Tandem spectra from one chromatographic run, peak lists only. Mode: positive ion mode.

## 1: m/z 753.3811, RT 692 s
mz[207.061]=4
mz[226.954]=4
mz[495.285]=6
mz[496.307]=5
mz[535.332]=4
mz[647.433]=7
mz[685.435]=100
mz[686.436]=30
mz[687.454]=9
mz[749.511]=13
mz[750.520]=12
mz[751.534]=4

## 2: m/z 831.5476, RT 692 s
mz[173.082]=43
mz[216.922]=36
mz[226.951]=63
mz[285.119]=25
mz[391.281]=25
mz[430.926]=44
mz[496.225]=25
mz[556.868]=26
mz[640.812]=25
mz[647.438]=28
mz[662.446]=25
mz[685.422]=42
mz[701.471]=44
mz[702.434]=34
mz[702.474]=35
mz[703.464]=35
mz[719.472]=94
mz[720.477]=25
mz[759.582]=100
mz[760.582]=30
mz[761.576]=35
mz[829.632]=33

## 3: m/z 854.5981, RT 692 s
mz[118.089]=39
mz[146.110]=42
mz[189.137]=52
mz[190.137]=44
mz[191.128]=40
mz[193.135]=40
mz[193.172]=47
mz[226.951]=74
mz[301.147]=38
mz[353.216]=43
mz[362.923]=64
mz[561.315]=39
mz[609.376]=52
mz[630.393]=100
mz[648.533]=47
mz[685.446]=59
mz[686.440]=45
mz[719.823]=39
mz[742.513]=73
mz[743.508]=53
mz[743.559]=56
mz[851.628]=48

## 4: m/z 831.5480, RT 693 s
mz[158.970]=31
mz[163.124]=35
mz[173.077]=79
mz[351.105]=36
mz[362.929]=41
mz[430.906]=33
mz[494.563]=31
mz[589.330]=38
mz[590.340]=41
mz[607.356]=62
mz[701.447]=45
mz[719.464]=100
mz[721.475]=53
mz[759.577]=87
mz[760.575]=91
mz[761.580]=50
mz[762.752]=37
mz[765.481]=33
mz[797.572]=31
mz[817.537]=32
mz[828.660]=38
mz[828.717]=35

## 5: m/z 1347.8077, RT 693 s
mz[184.033]=4
mz[226.956]=4
mz[228.951]=5
mz[587.567]=4
mz[608.412]=4
mz[633.841]=4
mz[634.873]=6
mz[662.847]=4
mz[682.810]=5
mz[685.434]=100
mz[686.439]=47
mz[687.435]=15
mz[688.942]=5
mz[694.835]=5
mz[787.057]=4
mz[932.739]=4
mz[1017.282]=5

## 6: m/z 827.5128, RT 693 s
mz[158.964]=37
mz[161.111]=35
mz[162.126]=20
mz[163.123]=42
mz[164.142]=37
mz[211.068]=22
mz[218.091]=21
mz[226.951]=35
mz[362.931]=35
mz[607.346]=20
mz[647.449]=39
mz[685.429]=51
mz[688.446]=39
mz[690.090]=19
mz[696.425]=24
mz[719.472]=78
mz[720.507]=20
mz[757.474]=24
mz[759.574]=100
mz[760.576]=54
mz[761.575]=35
mz[823.543]=21

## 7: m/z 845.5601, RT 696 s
mz[158.964]=26
mz[185.107]=23
mz[187.097]=26
mz[213.062]=23
mz[233.082]=34
mz[233.125]=25
mz[242.939]=22
mz[279.088]=100
mz[279.135]=25
mz[280.091]=24
mz[297.101]=28
mz[363.938]=22
mz[430.919]=32
mz[515.884]=21
mz[561.336]=25
mz[622.395]=21
mz[673.460]=35
mz[733.482]=34
mz[763.754]=23
mz[833.650]=22
mz[838.833]=34
mz[841.646]=26

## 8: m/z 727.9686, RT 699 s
mz[685.435]=100
mz[686.439]=51
mz[687.442]=14

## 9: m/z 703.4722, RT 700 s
mz[158.964]=30
mz[186.175]=12
mz[226.952]=68
mz[294.937]=14
mz[349.130]=27
mz[362.928]=47
mz[367.138]=15
mz[430.916]=100
mz[461.247]=12
mz[479.261]=33
mz[480.265]=36
mz[495.264]=67
mz[498.899]=31
mz[551.323]=37
mz[566.885]=31
mz[591.387]=95
mz[592.390]=79
mz[593.404]=18
mz[636.431]=15
mz[663.456]=60
mz[700.671]=13
mz[701.411]=45

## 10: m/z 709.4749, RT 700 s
mz[146.127]=6
mz[158.961]=7
mz[439.200]=26
mz[440.209]=9
mz[495.265]=100
mz[496.267]=38
mz[496.504]=6
mz[497.260]=14
mz[499.266]=8
mz[551.331]=59
mz[552.333]=16
mz[553.336]=10
mz[607.387]=20
mz[608.396]=8
mz[663.451]=60
mz[663.518]=8
mz[663.582]=7
mz[664.453]=33
mz[665.457]=13
mz[705.513]=16
mz[706.522]=12
mz[707.450]=7

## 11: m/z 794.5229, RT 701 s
mz[120.965]=52
mz[130.163]=87
mz[136.114]=100
mz[137.104]=57
mz[226.952]=78
mz[265.250]=77
mz[279.088]=80
mz[321.062]=61
mz[335.252]=46
mz[347.178]=48
mz[455.250]=46
mz[460.309]=65
mz[465.237]=52
mz[473.217]=53
mz[576.433]=46
mz[639.525]=70
mz[663.458]=97
mz[685.432]=56
mz[686.450]=99
mz[749.275]=49
mz[790.544]=73
mz[792.548]=49

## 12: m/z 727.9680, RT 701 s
mz[685.435]=100
mz[686.438]=44
mz[687.443]=11

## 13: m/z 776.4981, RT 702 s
mz[296.341]=28
mz[313.275]=40
mz[362.923]=32
mz[381.306]=29
mz[418.999]=28
mz[489.316]=31
mz[495.295]=29
mz[497.313]=88
mz[498.314]=55
mz[505.195]=29
mz[519.312]=37
mz[520.313]=52
mz[562.391]=27
mz[592.379]=29
mz[618.560]=52
mz[619.557]=31
mz[751.152]=28
mz[767.616]=30
mz[772.858]=40
mz[773.584]=36
mz[774.606]=35
mz[774.873]=100

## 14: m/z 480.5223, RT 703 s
mz[97.066]=49
mz[226.950]=56
mz[230.934]=56
mz[242.282]=52
mz[243.946]=49
mz[244.160]=53
mz[244.923]=47
mz[256.262]=100
mz[273.106]=73
mz[284.297]=48
mz[301.883]=55
mz[320.863]=47
mz[413.278]=51
mz[415.230]=49
mz[441.349]=48
mz[447.820]=56
mz[478.387]=75
mz[478.497]=55
mz[478.562]=45
mz[478.728]=47

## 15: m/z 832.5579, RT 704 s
mz[158.964]=60
mz[215.156]=37
mz[221.280]=32
mz[226.952]=74
mz[265.071]=35
mz[265.970]=35
mz[348.147]=34
mz[430.918]=36
mz[456.840]=35
mz[495.215]=32
mz[567.054]=33
mz[581.256]=54
mz[583.247]=58
mz[589.332]=46
mz[607.333]=67
mz[608.336]=35
mz[643.455]=71
mz[646.355]=36
mz[666.460]=33
mz[702.473]=46
mz[760.573]=100
mz[762.501]=41

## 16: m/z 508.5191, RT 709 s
mz[158.154]=43
mz[183.823]=51
mz[205.117]=40
mz[224.096]=43
mz[226.954]=40
mz[234.919]=38
mz[254.287]=45
mz[256.265]=100
mz[256.295]=97
mz[264.269]=36
mz[270.835]=38
mz[277.147]=39
mz[284.805]=40
mz[290.830]=44
mz[306.899]=41
mz[312.332]=49
mz[371.264]=38
mz[483.767]=35
mz[492.579]=38
mz[493.548]=38
mz[506.462]=35
mz[506.557]=78

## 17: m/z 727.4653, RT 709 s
mz[685.436]=100
mz[686.438]=46
mz[687.443]=11

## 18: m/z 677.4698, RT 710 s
mz[128.031]=39
mz[134.999]=46
mz[226.953]=68
mz[270.285]=45
mz[348.260]=86
mz[418.460]=37
mz[435.280]=99
mz[436.292]=62
mz[453.282]=41
mz[472.896]=68
mz[495.260]=94
mz[563.426]=45
mz[582.854]=41
mz[590.482]=100
mz[591.471]=54
mz[592.490]=55
mz[629.505]=44
mz[629.540]=40
mz[659.495]=53
mz[663.439]=76
mz[674.538]=42
mz[675.546]=67

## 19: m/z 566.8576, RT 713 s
mz[64.039]=8
mz[90.980]=7
mz[158.903]=8
mz[158.965]=24
mz[226.952]=100
mz[227.960]=10
mz[294.306]=8
mz[294.942]=20
mz[296.948]=8
mz[362.927]=58
mz[363.927]=12
mz[364.945]=10
mz[391.387]=6
mz[391.939]=7
mz[430.915]=35
mz[431.913]=8
mz[496.980]=7
mz[522.550]=10
mz[523.556]=13
mz[563.364]=7
mz[564.495]=20
mz[564.605]=9

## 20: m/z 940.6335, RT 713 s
mz[158.963]=29
mz[181.164]=21
mz[225.077]=18
mz[226.953]=100
mz[241.122]=19
mz[259.897]=23
mz[277.175]=47
mz[281.882]=21
mz[328.152]=19
mz[329.148]=21
mz[362.927]=41
mz[374.155]=33
mz[391.272]=19
mz[420.883]=24
mz[430.922]=31
mz[496.381]=18
mz[549.034]=18
mz[686.444]=21
mz[826.521]=23
mz[831.596]=22
mz[864.706]=18
mz[936.547]=18

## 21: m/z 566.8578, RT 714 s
mz[153.057]=11
mz[158.962]=51
mz[226.907]=13
mz[226.951]=100
mz[228.945]=12
mz[240.264]=13
mz[252.892]=9
mz[254.280]=9
mz[268.300]=11
mz[286.313]=10
mz[294.939]=21
mz[295.939]=11
mz[362.926]=63
mz[364.927]=11
mz[367.420]=10
mz[430.914]=57
mz[431.911]=17
mz[432.906]=9
mz[510.550]=11
mz[520.588]=9
mz[564.365]=10
mz[564.496]=21

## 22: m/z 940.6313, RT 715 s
mz[154.090]=32
mz[158.962]=58
mz[203.064]=29
mz[226.952]=100
mz[263.774]=39
mz[277.177]=53
mz[278.159]=29
mz[279.165]=34
mz[337.143]=34
mz[356.158]=34
mz[362.924]=43
mz[374.163]=50
mz[430.912]=79
mz[498.904]=33
mz[566.892]=31
mz[635.874]=34
mz[655.409]=31
mz[666.831]=32
mz[702.859]=56
mz[831.593]=61
mz[880.655]=38
mz[936.215]=34

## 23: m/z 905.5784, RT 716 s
mz[226.951]=100
mz[294.938]=13
mz[303.086]=9
mz[321.094]=11
mz[339.100]=10
mz[362.926]=15
mz[395.169]=14
mz[430.920]=16
mz[498.904]=12
mz[520.236]=10
mz[604.950]=10
mz[611.286]=11
mz[634.876]=33
mz[701.465]=12
mz[702.858]=12
mz[770.848]=11
mz[837.476]=11
mz[838.835]=10
mz[839.484]=11
mz[887.659]=10
mz[902.633]=13
mz[903.611]=54

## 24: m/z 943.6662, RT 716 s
mz[226.949]=68
mz[242.926]=31
mz[277.178]=32
mz[278.193]=31
mz[295.056]=35
mz[328.154]=42
mz[329.150]=34
mz[346.166]=35
mz[374.167]=51
mz[375.146]=38
mz[430.920]=49
mz[437.372]=32
mz[522.544]=32
mz[526.852]=31
mz[648.460]=32
mz[767.398]=36
mz[830.516]=31
mz[831.580]=47
mz[876.572]=34
mz[901.500]=33
mz[940.664]=100
mz[941.668]=88

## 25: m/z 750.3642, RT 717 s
mz[158.970]=8
mz[226.954]=11
mz[331.194]=7
mz[383.204]=7
mz[475.237]=8
mz[488.400]=7
mz[494.569]=11
mz[654.181]=7
mz[682.416]=9
mz[685.429]=16
mz[686.424]=13
mz[686.437]=8
mz[693.350]=8
mz[695.362]=16
mz[709.379]=98
mz[710.380]=72
mz[711.380]=100
mz[712.386]=22
mz[713.375]=8
mz[746.851]=7
mz[747.831]=14
mz[747.877]=7

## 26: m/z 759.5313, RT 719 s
mz[90.973]=9
mz[226.952]=20
mz[235.145]=12
mz[385.234]=10
mz[405.180]=12
mz[423.197]=16
mz[425.193]=9
mz[439.679]=9
mz[522.596]=17
mz[535.317]=21
mz[536.330]=32
mz[633.613]=10
mz[647.450]=100
mz[648.240]=9
mz[648.453]=57
mz[649.467]=18
mz[650.444]=11
mz[737.479]=10
mz[757.030]=12
mz[757.530]=15
mz[757.606]=9
mz[757.827]=16

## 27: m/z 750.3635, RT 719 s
mz[226.953]=5
mz[693.340]=10
mz[694.352]=5
mz[709.383]=100
mz[710.383]=37
mz[711.382]=48
mz[712.389]=23
mz[746.846]=5
mz[747.854]=4

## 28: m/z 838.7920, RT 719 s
mz[70.089]=9
mz[158.966]=15
mz[195.004]=11
mz[226.773]=9
mz[226.954]=100
mz[293.160]=10
mz[294.937]=9
mz[362.928]=47
mz[362.974]=9
mz[430.913]=68
mz[555.521]=9
mz[566.900]=24
mz[583.249]=15
mz[594.314]=10
mz[636.874]=10
mz[702.862]=64
mz[704.307]=11
mz[704.529]=9
mz[770.860]=18
mz[771.848]=11
mz[835.589]=11
mz[836.461]=10

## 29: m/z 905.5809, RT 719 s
mz[208.147]=12
mz[226.953]=100
mz[243.120]=11
mz[321.091]=11
mz[339.108]=13
mz[362.925]=24
mz[430.918]=21
mz[461.236]=12
mz[530.827]=14
mz[547.261]=10
mz[566.884]=25
mz[583.269]=13
mz[634.871]=11
mz[702.866]=38
mz[770.854]=14
mz[793.505]=14
mz[826.602]=11
mz[837.479]=24
mz[839.502]=15
mz[845.629]=18
mz[903.618]=55
mz[903.694]=14

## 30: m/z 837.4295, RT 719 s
mz[157.020]=8
mz[158.969]=9
mz[195.004]=8
mz[226.951]=100
mz[301.213]=11
mz[427.898]=9
mz[430.910]=21
mz[490.333]=8
mz[498.899]=15
mz[566.894]=31
mz[581.247]=9
mz[583.259]=29
mz[585.257]=9
mz[631.226]=8
mz[634.878]=15
mz[636.413]=11
mz[702.863]=14
mz[705.343]=8
mz[797.479]=8
mz[833.639]=15
mz[834.620]=10
mz[835.666]=10

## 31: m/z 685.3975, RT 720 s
mz[226.947]=100
mz[301.723]=51
mz[307.165]=43
mz[311.934]=41
mz[317.208]=37
mz[326.167]=45
mz[342.285]=40
mz[379.907]=72
mz[415.242]=40
mz[420.833]=46
mz[430.922]=49
mz[520.550]=44
mz[537.902]=48
mz[574.375]=37
mz[578.021]=37
mz[619.513]=37
mz[623.701]=37
mz[629.365]=41
mz[667.144]=45
mz[667.771]=37
mz[683.527]=43
mz[683.643]=38

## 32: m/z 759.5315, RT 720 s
mz[158.959]=10
mz[182.048]=6
mz[200.957]=6
mz[226.947]=19
mz[336.206]=7
mz[352.796]=7
mz[352.890]=6
mz[353.907]=7
mz[423.194]=15
mz[479.498]=6
mz[517.317]=11
mz[535.323]=18
mz[536.319]=8
mz[536.336]=7
mz[556.883]=8
mz[647.445]=100
mz[648.450]=36
mz[649.465]=16
mz[756.522]=13
mz[757.033]=12
mz[757.525]=9
mz[757.623]=7

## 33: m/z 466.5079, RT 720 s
mz[158.963]=79
mz[175.948]=70
mz[182.148]=66
mz[214.246]=100
mz[226.950]=91
mz[228.954]=64
mz[242.280]=77
mz[243.277]=64
mz[422.108]=77
mz[463.551]=63
mz[464.354]=66
mz[464.490]=84
mz[464.527]=61

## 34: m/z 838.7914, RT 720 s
mz[158.964]=11
mz[168.967]=12
mz[226.951]=100
mz[243.172]=10
mz[294.934]=20
mz[327.013]=11
mz[329.035]=13
mz[330.893]=10
mz[341.288]=10
mz[362.921]=23
mz[430.914]=33
mz[432.934]=10
mz[498.902]=11
mz[566.881]=30
mz[581.225]=14
mz[582.233]=12
mz[583.250]=52
mz[634.872]=21
mz[702.861]=18
mz[770.852]=13
mz[775.547]=12
mz[836.615]=13

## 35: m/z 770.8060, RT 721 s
mz[146.828]=12
mz[158.964]=15
mz[168.177]=6
mz[226.951]=100
mz[362.927]=22
mz[417.012]=12
mz[418.003]=7
mz[430.914]=23
mz[473.077]=9
mz[473.085]=12
mz[498.900]=43
mz[566.891]=30
mz[568.881]=9
mz[579.332]=7
mz[617.555]=20
mz[618.556]=9
mz[621.302]=7
mz[634.875]=11
mz[635.889]=9
mz[636.418]=12
mz[637.414]=6
mz[766.506]=9

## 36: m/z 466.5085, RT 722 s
mz[151.147]=81
mz[152.157]=81
mz[157.134]=78
mz[172.003]=100
mz[240.279]=76
mz[242.287]=78
mz[265.963]=85
mz[270.314]=69
mz[282.069]=65
mz[327.885]=89
mz[398.232]=80
mz[430.491]=94
mz[463.406]=65
mz[464.485]=48

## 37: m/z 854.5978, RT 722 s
mz[189.135]=59
mz[196.169]=33
mz[210.017]=37
mz[225.146]=33
mz[226.954]=100
mz[244.935]=53
mz[275.093]=33
mz[328.076]=36
mz[343.019]=36
mz[362.920]=39
mz[451.306]=39
mz[498.902]=35
mz[566.881]=33
mz[583.241]=38
mz[596.474]=37
mz[613.401]=42
mz[630.470]=39
mz[650.438]=38
mz[742.515]=74
mz[743.536]=46
mz[851.562]=38
mz[852.508]=59

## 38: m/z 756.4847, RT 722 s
mz[226.952]=5
mz[362.924]=7
mz[647.444]=10
mz[648.444]=5
mz[685.445]=5
mz[686.437]=4
mz[710.388]=5
mz[711.311]=5
mz[711.382]=100
mz[712.381]=82
mz[713.386]=35
mz[714.391]=10
mz[752.403]=10
mz[753.399]=6

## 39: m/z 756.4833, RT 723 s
mz[647.441]=10
mz[648.468]=5
mz[685.439]=4
mz[696.345]=4
mz[710.385]=6
mz[711.378]=100
mz[712.379]=88
mz[713.384]=45
mz[714.379]=16
mz[752.530]=8
mz[753.412]=6
mz[754.404]=5

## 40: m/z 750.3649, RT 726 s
mz[709.379]=100
mz[710.382]=51
mz[711.379]=51
mz[712.381]=21

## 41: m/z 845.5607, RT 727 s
mz[172.982]=39
mz[173.944]=43
mz[226.951]=100
mz[251.089]=48
mz[279.088]=95
mz[297.098]=62
mz[346.035]=39
mz[373.178]=42
mz[409.259]=40
mz[430.912]=70
mz[477.315]=41
mz[591.388]=40
mz[675.464]=53
mz[776.496]=46
mz[777.560]=98
mz[785.569]=69
mz[799.443]=42
mz[841.491]=45
mz[842.495]=62
mz[843.532]=63
mz[843.609]=40
mz[843.679]=61

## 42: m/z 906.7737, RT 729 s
mz[226.953]=42
mz[232.943]=16
mz[265.963]=17
mz[294.940]=12
mz[337.102]=12
mz[362.926]=32
mz[395.096]=13
mz[430.911]=25
mz[566.886]=20
mz[714.595]=12
mz[770.849]=33
mz[771.844]=13
mz[775.474]=16
mz[791.475]=18
mz[836.488]=11
mz[838.845]=19
mz[839.489]=100
mz[840.490]=25
mz[841.488]=17
mz[846.604]=12
mz[903.621]=54
mz[904.612]=35

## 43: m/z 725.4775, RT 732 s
mz[286.256]=5
mz[375.314]=4
mz[432.323]=5
mz[469.284]=7
mz[497.311]=9
mz[658.512]=4
mz[667.516]=5
mz[685.434]=100
mz[686.438]=60
mz[687.444]=10
mz[688.443]=9
mz[722.464]=5

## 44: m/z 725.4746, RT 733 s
mz[101.022]=4
mz[208.066]=4
mz[256.213]=5
mz[497.313]=7
mz[584.370]=4
mz[685.437]=100
mz[685.530]=5
mz[686.437]=44
mz[687.440]=10
mz[722.477]=4
mz[722.544]=4

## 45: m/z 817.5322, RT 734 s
mz[156.160]=6
mz[226.955]=10
mz[226.976]=17
mz[265.973]=7
mz[362.925]=7
mz[409.334]=7
mz[498.310]=7
mz[542.024]=7
mz[591.494]=17
mz[593.494]=8
mz[593.532]=8
mz[634.866]=7
mz[686.014]=7
mz[705.465]=6
mz[726.966]=7
mz[729.569]=11
mz[751.532]=100
mz[752.534]=70
mz[753.534]=24
mz[754.548]=8
mz[774.515]=8
mz[815.594]=7

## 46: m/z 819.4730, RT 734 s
mz[226.948]=6
mz[299.076]=8
mz[314.277]=7
mz[495.297]=12
mz[496.294]=5
mz[497.312]=15
mz[591.483]=11
mz[678.415]=5
mz[705.440]=7
mz[707.473]=5
mz[708.484]=5
mz[713.568]=5
mz[751.535]=100
mz[752.539]=53
mz[753.537]=18
mz[759.559]=6
mz[773.514]=7
mz[774.524]=5
mz[816.542]=8
mz[816.647]=7
mz[817.516]=13
mz[817.581]=22

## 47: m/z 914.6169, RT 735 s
mz[146.118]=37
mz[288.091]=38
mz[350.961]=31
mz[358.250]=34
mz[404.933]=31
mz[417.302]=31
mz[439.153]=61
mz[448.187]=38
mz[466.530]=50
mz[519.834]=31
mz[579.469]=32
mz[623.295]=31
mz[751.524]=33
mz[802.533]=37
mz[805.505]=96
mz[806.504]=39
mz[857.604]=88
mz[858.621]=52
mz[859.618]=32
mz[909.722]=32
mz[911.669]=43
mz[912.654]=100

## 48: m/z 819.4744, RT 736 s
mz[226.953]=6
mz[343.233]=4
mz[353.273]=7
mz[490.404]=4
mz[497.309]=15
mz[498.315]=7
mz[502.876]=4
mz[591.493]=7
mz[592.502]=7
mz[593.494]=4
mz[706.459]=7
mz[707.465]=5
mz[713.533]=4
mz[751.535]=100
mz[752.539]=31
mz[753.538]=16
mz[754.551]=7
mz[774.526]=6
mz[817.509]=12
mz[817.581]=13

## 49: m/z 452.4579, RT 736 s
mz[102.099]=24
mz[212.229]=28
mz[214.252]=25
mz[216.935]=25
mz[228.236]=100
mz[229.226]=28
mz[256.271]=48
mz[260.025]=21
mz[274.932]=24
mz[290.064]=22
mz[309.956]=27
mz[313.928]=21
mz[317.929]=22
mz[327.352]=34
mz[340.363]=22
mz[378.196]=26
mz[382.294]=24
mz[387.052]=27
mz[391.049]=24
mz[410.427]=27
mz[411.286]=23
mz[420.450]=35

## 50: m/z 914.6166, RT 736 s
mz[226.953]=75
mz[308.125]=35
mz[323.106]=33
mz[347.229]=46
mz[351.104]=100
mz[371.161]=33
mz[430.918]=58
mz[447.307]=33
mz[466.526]=48
mz[522.588]=48
mz[575.403]=35
mz[578.468]=35
mz[720.852]=35
mz[801.503]=39
mz[801.547]=44
mz[802.563]=52
mz[805.507]=54
mz[857.614]=99
mz[858.632]=35
mz[911.578]=53
mz[911.675]=43
mz[912.659]=72

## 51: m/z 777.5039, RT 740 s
mz[108.943]=22
mz[123.116]=23
mz[165.012]=24
mz[175.112]=21
mz[203.049]=21
mz[243.081]=24
mz[253.088]=24
mz[265.185]=23
mz[301.212]=21
mz[314.283]=21
mz[338.214]=22
mz[339.317]=21
mz[371.828]=25
mz[497.309]=100
mz[523.019]=22
mz[573.160]=28
mz[661.476]=26
mz[766.237]=22
mz[774.325]=24
mz[774.622]=34
mz[774.878]=28
mz[775.897]=36

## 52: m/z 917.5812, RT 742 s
mz[242.927]=12
mz[287.098]=15
mz[288.090]=17
mz[305.100]=13
mz[309.099]=13
mz[333.103]=13
mz[351.106]=31
mz[352.107]=15
mz[353.122]=16
mz[498.902]=12
mz[745.484]=16
mz[777.553]=24
mz[778.553]=40
mz[779.555]=19
mz[780.570]=12
mz[805.508]=14
mz[806.522]=13
mz[857.615]=28
mz[858.614]=27
mz[914.667]=100
mz[915.679]=40
mz[915.800]=12

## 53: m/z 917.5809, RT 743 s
mz[226.952]=16
mz[243.100]=11
mz[269.098]=11
mz[305.098]=13
mz[315.084]=14
mz[333.096]=11
mz[351.109]=38
mz[352.110]=11
mz[619.314]=12
mz[745.491]=20
mz[777.546]=50
mz[778.551]=63
mz[779.543]=21
mz[805.509]=33
mz[806.510]=20
mz[857.602]=25
mz[858.615]=23
mz[859.628]=13
mz[913.643]=13
mz[914.666]=100
mz[915.669]=68
mz[915.755]=16

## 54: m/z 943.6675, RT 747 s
mz[146.114]=34
mz[147.122]=25
mz[150.942]=27
mz[179.131]=23
mz[226.951]=100
mz[228.963]=24
mz[334.109]=24
mz[344.225]=23
mz[362.933]=40
mz[412.933]=23
mz[430.918]=49
mz[494.565]=51
mz[538.526]=24
mz[593.842]=25
mz[625.532]=29
mz[704.887]=25
mz[811.460]=44
mz[831.587]=51
mz[833.617]=30
mz[940.671]=47
mz[940.724]=27
mz[941.696]=31

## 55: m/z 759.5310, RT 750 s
mz[139.073]=36
mz[139.111]=33
mz[158.964]=33
mz[226.950]=86
mz[362.927]=31
mz[379.171]=31
mz[420.882]=47
mz[423.188]=46
mz[466.539]=32
mz[488.860]=33
mz[508.599]=31
mz[517.317]=37
mz[522.602]=64
mz[535.315]=82
mz[536.324]=44
mz[604.513]=48
mz[606.471]=44
mz[616.149]=40
mz[647.447]=100
mz[648.451]=77
mz[651.450]=31
mz[757.520]=51

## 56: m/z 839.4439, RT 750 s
mz[158.962]=17
mz[194.998]=9
mz[226.951]=98
mz[291.229]=8
mz[301.208]=11
mz[327.013]=7
mz[329.020]=9
mz[345.027]=9
mz[362.925]=26
mz[363.933]=7
mz[430.917]=24
mz[432.922]=11
mz[481.309]=10
mz[566.889]=39
mz[581.231]=19
mz[583.253]=74
mz[584.250]=31
mz[634.886]=10
mz[702.859]=27
mz[770.855]=8
mz[836.580]=8
mz[837.480]=100

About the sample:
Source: Cyanobacteria
MS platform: maXis
Study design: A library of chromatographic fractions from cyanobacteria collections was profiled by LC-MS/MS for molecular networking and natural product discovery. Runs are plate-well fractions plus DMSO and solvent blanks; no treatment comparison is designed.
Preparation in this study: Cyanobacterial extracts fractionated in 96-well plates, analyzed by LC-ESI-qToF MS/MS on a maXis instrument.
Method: LC-ESI-qToF MS/MS, maXis
Project: Cyanobacteria
